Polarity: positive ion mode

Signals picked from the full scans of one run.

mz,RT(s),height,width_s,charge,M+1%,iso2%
603.524,1034,4.8e1,11,-,-,-
572.477,1034,3.7e1,8,-,-,-
537.476,1034,3.5e1,15,-,-,-
557.430,1034,1.9e1,6,-,-,-
365.871,1034,1.5e1,7,-,-,-
638.594,1034,7.2e1,4,-,-,-
623.580,1034,5.5e1,14,-,-,-
718.656,1034,4.6e1,4,-,-,-
586.491,1034,4.2e1,11,-,-,-
661.597,1034,4.1e1,10,-,-,-
694.669,1034,3.9e1,4,-,-,-
616.532,1035,6.8e1,9,-,-,-
562.500,1035,6.6e1,5,-,-,-
627.509,1035,3.7e1,4,-,-,-
103.958,1035,1.6e1,4,-,-,-
588.509,1035,6.6e1,15,-,-,-
591.522,1035,6.3e1,6,-,-,-
579.520,1035,6.2e1,6,-,-,-
534.463,1035,4.7e1,8,-,-,-
273.155,1035,4.6e1,5,-,-,-
601.505,1035,4.3e1,7,-,-,-
670.565,1035,4.3e1,6,-,-,-
615.507,1035,3.9e1,3,-,-,-
508.448,1035,3.6e1,8,-,-,-
561.478,1035,3.5e1,8,-,-,-
535.462,1035,3.2e1,4,-,-,-
569.541,1035,3.0e1,4,-,-,-
746.683,1035,2.7e1,3,-,-,-
536.485,1036,5.6e1,3,-,-,-
822.469,1036,4.7e1,3,-,-,-
563.491,1036,4.6e1,12,-,-,-
684.582,1036,4.5e1,10,-,-,-
659.571,1036,3.8e1,7,-,-,-
667.625,1036,3.5e1,4,-,-,-
401.923,1036,3.3e1,4,-,-,-
566.849,1036,2.0e1,5,-,-,-
124.091,1036,1.5e1,9,-,-,-
530.795,1036,1.3e1,5,-,-,-
672.588,1036,6.2e1,29,1,56,-
413.246,1036,4.4e1,7,-,-,-
484.444,1036,1.8e1,6,-,-,-
581.546,1037,5.1e1,3,-,-,-
631.545,1037,4.6e1,9,-,-,-
510.469,1037,4.5e1,11,-,-,-
732.655,1037,4.3e1,6,-,-,-
521.446,1037,3.0e1,14,-,-,-
543.428,1037,1.9e1,5,-,-,-
355.259,1037,1.8e1,4,-,-,-
574.492,1037,5.1e1,5,-,-,-
469.893,1037,3.6e1,21,-,-,-
523.469,1037,2.9e1,4,-,-,-
509.455,1037,2.9e1,10,-,-,-
102.135,1037,2.8e1,6,-,-,-
482.440,1037,2.8e1,5,-,-,-
696.602,1037,2.8e1,6,-,-,-
326.863,1037,2.4e1,6,-,-,-
702.822,1037,1.4e1,6,-,-,-
649.586,1038,5.2e1,6,-,-,-
589.500,1038,4.6e1,19,-,-,-
637.590,1038,4.4e1,3,-,-,-
625.584,1038,4.1e1,3,-,-,-
420.284,1038,2.2e1,6,-,-,-
893.427,1038,1.9e1,4,-,-,-
508.907,1038,1.6e1,5,-,-,-
511.481,1038,1.4e1,4,-,-,-
265.952,1038,7.8e1,4,-,-,-
605.536,1038,6.2e1,10,-,-,-
577.504,1038,6.1e1,31,-,-,-
487.335,1038,4.7e1,11,-,-,-
146.982,1038,3.4e1,12,-,-,-
550.498,1039,7.3e1,11,-,-,-
579.513,1039,6.0e1,3,-,-,-
540.504,1039,5.9e1,6,-,-,-
695.634,1039,2.3e1,7,-,-,-
616.519,1039,7.2e1,4,-,-,-
603.514,1039,6.0e1,22,-,-,-
534.470,1039,4.7e1,6,-,-,-
601.494,1039,4.0e1,6,-,-,-
455.290,1039,3.0e1,5,-,-,-
762.710,1039,1.7e1,6,-,-,-
637.368,1039,1.6e1,3,-,-,-
536.476,1040,5.4e1,5,-,-,-
524.476,1040,5.2e1,9,-,-,-
651.592,1040,5.0e1,6,-,-,-
614.508,1040,4.6e1,7,-,-,-
654.576,1040,4.4e1,3,-,-,-
728.639,1040,3.4e1,8,-,-,-
471.299,1040,2.2e1,6,-,-,-
774.720,1040,1.3e1,7,-,-,-
538.497,1040,7.4e1,13,1,49,-
621.566,1040,5.9e1,4,-,-,-
629.534,1040,4.1e1,15,-,-,-
549.469,1040,3.6e1,7,-,-,-
671.564,1040,2.6e1,8,-,-,-
103.963,1040,1.6e1,5,-,-,-
609.564,1041,6.8e1,3,-,-,-
554.520,1041,6.6e1,12,-,-,-
362.915,1041,4.5e1,8,-,-,-
542.520,1041,2.7e1,6,-,-,-
506.432,1041,2.5e1,9,-,-,-
676.611,1041,7.7e1,16,-,-,-
562.490,1041,6.5e1,7,-,-,-
605.541,1041,5.3e1,5,-,-,-
700.615,1041,4.6e1,5,-,-,-
551.498,1041,4.5e1,11,-,-,-
615.512,1041,4.1e1,4,-,-,-
555.532,1041,2.7e1,4,-,-,-
537.876,1041,2.3e1,5,-,-,-
822.471,1042,7.8e1,4,-,-,-
652.610,1042,7.3e1,5,-,-,-
595.559,1042,6.1e1,3,-,-,-
591.521,1042,5.7e1,6,-,-,-
605.524,1042,5.3e1,3,-,-,-
273.161,1042,4.8e1,6,-,-,-
413.253,1042,4.7e1,7,-,-,-
670.559,1042,4.4e1,7,-,-,-
455.282,1042,3.5e1,6,-,-,-
714.615,1042,3.4e1,4,-,-,-
454.400,1042,1.3e1,5,-,-,-
552.508,1042,7.7e1,13,-,-,-
633.563,1042,5.8e1,17,-,-,-
584.572,1042,3.6e1,7,-,-,-
520.459,1042,3.3e1,5,-,-,-
537.867,1042,1.9e1,4,-,-,-
579.525,1043,5.6e1,4,-,-,-
526.492,1043,4.8e1,10,-,-,-
568.541,1043,8.0e1,7,-,-,-
644.550,1043,7.2e1,6,-,-,-
658.570,1043,6.4e1,5,-,-,-
553.519,1043,5.1e1,9,-,-,-
567.520,1043,4.8e1,3,-,-,-
494.441,1043,2.5e1,7,-,-,-
519.426,1043,2.5e1,4,-,-,-
559.462,1043,2.4e1,10,-,-,-
186.145,1043,2.2e1,4,-,-,-
508.893,1043,1.8e1,4,-,-,-
498.874,1043,1.8e1,5,-,-,-
630.550,1044,6.6e1,5,-,-,-
607.554,1044,6.4e1,19,-,-,-
540.511,1044,5.8e1,9,-,-,-
720.670,1044,4.1e1,3,-,-,-
498.472,1044,3.4e1,4,-,-,-
525.480,1044,2.5e1,6,-,-,-
430.894,1044,6.0e1,17,-,-,-
663.596,1044,4.8e1,4,-,-,-
551.485,1044,4.1e1,10,-,-,-
587.485,1044,3.9e1,8,-,-,-
684.590,1044,3.9e1,4,-,-,-
352.336,1044,3.3e1,2,-,-,-
419.300,1044,3.2e1,4,-,-,-
556.533,1044,3.2e1,5,-,-,-
696.587,1044,3.1e1,3,-,-,-
484.462,1044,2.2e1,4,-,-,-
550.497,1045,7.2e1,6,-,-,-
624.598,1045,6.7e1,5,-,-,-
588.503,1045,5.4e1,3,-,-,-
512.485,1045,4.3e1,9,-,-,-
682.575,1045,3.7e1,3,-,-,-
182.187,1045,3.3e1,9,-,-,-
652.619,1045,7.3e1,5,-,-,-
706.650,1045,5.4e1,6,-,-,-
716.639,1045,4.5e1,7,-,-,-
571.455,1045,3.1e1,8,-,-,-
339.334,1045,2.0e1,13,-,-,-
619.408,1045,1.6e1,5,-,-,-
650.611,1046,7.8e1,4,-,-,-
338.326,1046,6.2e1,8,-,-,-
609.563,1046,5.9e1,3,-,-,-
574.490,1046,5.7e1,7,-,-,-
399.289,1046,2.5e1,5,-,-,-
742.658,1046,2.1e1,6,-,-,-
833.394,1046,6.6e1,3,-,-,-
574.486,1046,5.8e1,16,-,-,-
686.592,1046,5.6e1,3,-,-,-
623.576,1046,5.0e1,4,-,-,-
661.581,1046,4.2e1,4,-,-,-
673.587,1046,4.0e1,7,-,-,-
933.428,1046,3.4e1,4,-,-,-
572.475,1046,2.8e1,3,-,-,-
507.439,1046,1.8e1,4,-,-,-
634.811,1046,1.7e1,4,-,-,-
597.441,1046,1.4e1,6,-,-,-
616.529,1047,7.5e1,7,-,-,-
793.353,1047,6.9e1,3,-,-,-
649.592,1047,5.3e1,12,-,-,-
645.561,1047,5.0e1,7,-,-,-
1221.631,1047,4.9e1,3,-,-,-
549.479,1047,4.1e1,4,-,-,-
654.525,1047,3.3e1,4,-,-,-
1002.397,1047,2.7e1,3,-,-,-
965.343,1047,2.7e1,3,-,-,-
591.512,1047,5.5e1,12,-,-,-
510.462,1047,4.2e1,14,-,-,-
1221.656,1047,3.4e1,5,-,-,-
539.488,1047,3.4e1,7,-,-,-
528.507,1047,2.2e1,4,-,-,-
562.494,1048,6.3e1,8,-,-,-
621.567,1048,5.5e1,6,-,-,-
637.592,1048,5.5e1,9,-,-,-
704.635,1048,5.4e1,7,-,-,-
496.448,1048,3.1e1,4,-,-,-
726.614,1048,2.4e1,4,-,-,-
662.599,1048,7.6e1,22,-,-,-
674.594,1048,5.8e1,5,-,-,-
615.513,1048,5.0e1,3,-,-,-
642.552,1048,4.2e1,4,-,-,-
566.845,1048,2.8e1,6,-,-,-
547.456,1048,2.4e1,7,-,-,-
534.466,1049,5.8e1,11,-,-,-
686.603,1049,4.4e1,3,-,-,-
561.475,1049,3.6e1,4,-,-,-
487.342,1049,2.1e1,4,-,-,-
471.306,1049,2.1e1,4,-,-,-
588.499,1049,6.1e1,7,-,-,-
520.451,1049,3.6e1,11,-,-,-
847.627,1049,2.1e1,3,-,-,-
617.527,1050,5.7e1,16,-,-,-
670.576,1050,4.7e1,9,-,-,-
656.570,1050,4.4e1,6,-,-,-
589.506,1050,4.4e1,4,-,-,-
600.507,1050,4.0e1,8,-,-,-
510.472,1050,3.5e1,6,-,-,-
401.915,1050,2.6e1,3,-,-,-
701.635,1050,2.1e1,6,-,-,-
513.484,1050,1.9e1,6,-,-,-
660.592,1050,7.6e1,14,-,-,-
630.546,1050,6.5e1,22,-,-,-
600.500,1050,5.3e1,14,-,-,-
635.591,1050,5.1e1,6,-,-,-
565.513,1050,5.0e1,10,-,-,-
567.523,1050,4.8e1,7,-,-,-
560.480,1050,4.7e1,8,-,-,-
631.547,1050,4.7e1,16,-,-,-
647.568,1050,4.6e1,4,-,-,-
482.433,1050,2.0e1,4,-,-,-
607.542,1051,6.4e1,5,-,-,-
430.895,1051,5.8e1,4,-,-,-
601.496,1051,4.6e1,18,-,-,-
575.490,1051,4.1e1,14,-,-,-
572.473,1051,3.2e1,8,-,-,-
627.499,1051,2.6e1,4,-,-,-
674.606,1051,7.4e1,4,-,-,-
536.489,1051,5.6e1,3,-,-,-
548.481,1051,5.4e1,10,-,-,-
714.617,1051,4.0e1,6,-,-,-
546.462,1051,3.9e1,11,-,-,-
668.582,1051,3.6e1,5,-,-,-
641.540,1051,3.4e1,5,-,-,-
597.580,1051,2.9e1,3,-,-,-
578.526,1052,7.9e1,4,-,-,-
610.586,1052,7.4e1,4,-,-,-
568.543,1052,7.3e1,7,1,47,-
554.528,1052,7.0e1,15,1,57,-
540.514,1052,6.0e1,7,-,-,-
524.481,1052,5.6e1,13,-,-,-
522.461,1052,4.2e1,10,-,-,-
229.134,1052,3.2e1,5,-,-,-
557.417,1052,3.0e1,6,-,-,-
558.468,1052,2.9e1,6,-,-,-
713.636,1052,1.9e1,5,-,-,-
486.460,1052,1.7e1,4,-,-,-
676.617,1052,7.7e1,4,-,-,-
690.614,1052,7.2e1,7,-,-,-
609.572,1052,6.7e1,10,-,-,-
619.548,1052,5.2e1,7,-,-,-
623.590,1052,4.8e1,2,-,-,-
642.529,1052,4.6e1,7,-,-,-
563.494,1052,4.6e1,6,-,-,-
532.440,1052,3.7e1,10,-,-,-
550.490,1053,7.5e1,17,-,-,-
822.481,1053,7.5e1,3,-,-,-
576.503,1053,7.3e1,11,-,-,-
602.512,1053,6.1e1,13,-,-,-
593.525,1053,5.8e1,7,-,-,-
595.544,1053,5.4e1,5,-,-,-
553.499,1053,4.8e1,3,-,-,-
640.537,1053,4.0e1,6,-,-,-
665.615,1053,3.7e1,6,-,-,-
523.468,1053,2.7e1,7,-,-,-
545.436,1053,2.6e1,5,-,-,-
518.429,1053,2.5e1,5,-,-,-
509.438,1053,2.2e1,4,-,-,-
688.614,1053,5.8e1,16,-,-,-
605.541,1053,5.4e1,6,-,-,-
441.273,1053,4.8e1,3,-,-,-
686.608,1053,4.6e1,5,-,-,-
182.189,1053,4.4e1,4,-,-,-
716.629,1053,4.1e1,5,-,-,-
732.671,1053,3.6e1,5,-,-,-
505.411,1053,1.9e1,7,-,-,-
536.478,1054,5.3e1,6,-,-,-
102.132,1054,4.9e1,8,-,-,-
549.480,1054,4.5e1,3,-,-,-
614.524,1054,4.4e1,4,-,-,-
700.627,1054,3.3e1,4,-,-,-
498.458,1054,2.6e1,6,-,-,-
486.232,1054,2.1e1,13,-,-,-
683.586,1054,2.1e1,11,-,-,-
671.560,1054,2.0e1,7,-,-,-
478.405,1054,1.5e1,7,-,-,-
674.594,1054,6.2e1,6,-,-,-
702.631,1054,5.5e1,7,-,-,-
581.539,1054,4.7e1,4,-,-,-
589.500,1054,4.3e1,4,-,-,-
740.647,1054,2.4e1,3,-,-,-
603.525,1055,4.7e1,4,-,-,-
612.504,1055,4.0e1,5,-,-,-
666.641,1055,3.7e1,2,-,-,-
229.137,1055,3.3e1,8,-,-,-
691.637,1055,2.3e1,5,-,-,-
705.517,1055,2.2e1,3,-,-,-
551.484,1055,4.0e1,3,-,-,-
326.863,1055,2.6e1,5,-,-,-
639.508,1055,2.3e1,7,-,-,-
421.311,1055,2.1e1,4,-,-,-
664.607,1056,6.9e1,5,-,-,-
605.530,1056,4.9e1,5,-,-,-
686.598,1056,4.3e1,4,-,-,-
625.493,1056,1.9e1,4,-,-,-
579.523,1056,4.4e1,6,-,-,-
599.480,1056,3.5e1,6,-,-,-
534.458,1056,3.4e1,3,-,-,-
530.796,1056,3.3e1,6,-,-,-
645.560,1056,3.3e1,5,-,-,-
719.652,1056,1.9e1,3,-,-,-
473.200,1056,1.8e1,6,-,-,-
129.990,1057,5.7e1,15,-,-,-
441.279,1057,5.2e1,5,-,-,-
102.135,1057,4.7e1,7,-,-,-
105.959,1057,4.1e1,5,-,-,-
186.145,1057,3.8e1,4,-,-,-
530.807,1057,3.4e1,8,-,-,-
197.969,1057,2.4e1,6,-,-,-
469.902,1057,6.9e1,5,-,-,-
622.405,1057,4.1e1,2,-,-,-
583.567,1057,3.0e1,5,-,-,-
482.441,1057,1.8e1,9,-,-,-
504.425,1057,1.5e1,7,-,-,-
596.555,1058,7.3e1,3,-,-,-
619.541,1058,4.4e1,5,-,-,-
600.503,1058,4.0e1,3,-,-,-
589.497,1058,4.0e1,5,-,-,-
556.538,1058,2.6e1,4,-,-,-
496.448,1058,2.3e1,7,-,-,-
413.241,1058,3.9e1,14,-,-,-
1221.642,1058,2.8e1,3,-,-,-
773.748,1058,2.4e1,6,-,-,-
694.640,1059,4.6e1,5,-,-,-
614.515,1059,3.9e1,3,-,-,-
802.718,1059,6.3e1,9,-,-,-
877.780,1059,4.7e1,6,-,-,-
536.468,1059,4.0e1,4,-,-,-
673.834,1060,5.8e1,5,-,-,-
537.873,1060,5.5e1,12,-,-,-
1013.737,1060,5.1e1,6,-,-,-
1021.572,1060,5.0e1,9,-,-,-
945.765,1060,5.0e1,11,-,-,-
1074.658,1060,4.9e1,10,-,-,-
666.769,1060,4.9e1,10,-,-,-
710.596,1060,2.6e1,8,-,-,-
1550.541,1060,1.7e1,3,-,-,-
821.480,1061,7.3e1,4,-,-,-
1178.673,1061,6.3e1,8,-,-,-
741.817,1061,6.2e1,11,-,-,-
674.603,1061,5.8e1,7,-,-,-
1006.676,1061,4.8e1,11,-,-,-
1081.724,1061,4.7e1,4,-,-,-
870.707,1061,4.7e1,10,-,-,-
609.404,1061,3.1e1,4,-,-,-
242.916,1061,2.8e1,4,-,-,-
583.441,1061,2.1e1,3,-,-,-
1110.698,1061,7.5e1,9,-,-,-
734.727,1061,6.9e1,10,-,-,-
1246.645,1061,4.9e1,9,-,-,-
672.581,1061,4.2e1,7,-,-,-
1314.620,1061,4.2e1,6,-,-,-
643.524,1061,2.9e1,6,-,-,-
1346.579,1061,2.9e1,4,-,-,-
571.450,1061,2.1e1,3,-,-,-
596.562,1062,7.4e1,7,-,-,-
938.689,1062,6.6e1,6,1,29,-
562.490,1062,5.7e1,3,-,-,-
615.515,1062,4.8e1,7,-,-,-
1278.593,1062,3.6e1,5,-,-,-
771.777,1062,3.6e1,4,-,-,-
572.473,1062,3.2e1,4,-,-,-
760.708,1062,2.9e1,6,-,-,-
1113.664,1062,2.0e1,5,-,-,-
648.595,1062,7.5e1,7,-,-,-
809.797,1062,6.4e1,8,-,-,-
602.514,1062,5.8e1,6,-,-,-
579.512,1062,4.7e1,8,-,-,-
563.480,1062,3.7e1,5,-,-,-
595.559,1062,3.6e1,2,-,-,-
530.437,1062,1.6e1,5,-,-,-
605.867,1063,6.4e1,8,-,-,-
610.587,1063,6.0e1,3,-,-,-
607.551,1063,5.5e1,8,-,-,-
656.554,1063,4.2e1,6,-,-,-
536.478,1063,4.2e1,7,-,-,-
